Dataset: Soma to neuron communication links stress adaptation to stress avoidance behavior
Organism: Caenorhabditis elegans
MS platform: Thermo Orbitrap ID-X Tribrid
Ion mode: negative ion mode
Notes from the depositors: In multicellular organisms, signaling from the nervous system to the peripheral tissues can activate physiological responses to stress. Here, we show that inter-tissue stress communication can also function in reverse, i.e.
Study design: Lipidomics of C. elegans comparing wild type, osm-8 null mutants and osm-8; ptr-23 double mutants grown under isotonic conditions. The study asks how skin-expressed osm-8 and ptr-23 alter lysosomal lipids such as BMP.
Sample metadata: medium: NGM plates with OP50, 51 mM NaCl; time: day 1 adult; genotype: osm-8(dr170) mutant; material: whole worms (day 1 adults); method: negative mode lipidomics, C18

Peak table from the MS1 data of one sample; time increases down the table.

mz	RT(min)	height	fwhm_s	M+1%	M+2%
859.5327	8.81	1.9e5	8	48	-
946.5773	8.81	1.2e5	11	49	-
314.0098	8.81	6.1e4	158	-	-
577.2862	8.81	5.0e4	143	-	-
415.1605	8.81	4.2e4	61	-	-
577.3225	8.81	4.0e4	12	-	-
637.2536	8.83	2.2e5	9	42	-
645.2950	8.83	7.7e4	12	-	-
836.5434	8.83	7.0e4	8	-	-
561.3277	8.83	5.5e4	110	-	-
376.2055	8.83	5.2e4	32	-	-
300.1533	8.83	5.1e4	114	-	-
445.2803	8.83	4.8e4	73	-	-
448.2266	8.83	4.8e4	137	-	-
575.2705	8.83	4.7e4	91	-	-
826.5159	8.83	4.2e4	8	-	-
457.3168	8.83	4.2e4	14	-	-
603.3018	8.83	4.0e4	55	-	-
416.0216	8.83	3.9e4	26	-	-
362.1899	8.83	3.8e4	24	-	-
537.2550	8.83	3.8e4	53	-	-
587.3069	8.83	3.8e4	12	-	-
467.3737	8.83	3.7e4	14	-	-
477.1972	8.83	3.7e4	49	-	-
258.1427	8.83	3.7e4	90	-	-
557.2964	8.83	3.5e4	34	-	-
543.3172	8.83	3.5e4	26	-	-
745.5019	8.86	1.6e5	9	-	-
853.5342	8.86	8.3e4	12	66	-
1014.5651	8.86	7.9e4	12	55	-
716.5229	8.86	6.7e4	6	-	-
455.2647	8.86	5.5e4	94	-	-
477.3065	8.86	5.0e4	40	-	-
331.2125	8.86	4.7e4	20	-	-
469.3531	8.86	4.5e4	35	-	-
474.2423	8.86	4.4e4	29	-	-
325.2747	8.86	4.4e4	171	-	-
409.3320	8.86	4.3e4	99	-	-
427.3425	8.86	4.1e4	17	-	-
270.2154	8.86	3.9e4	43	-	-
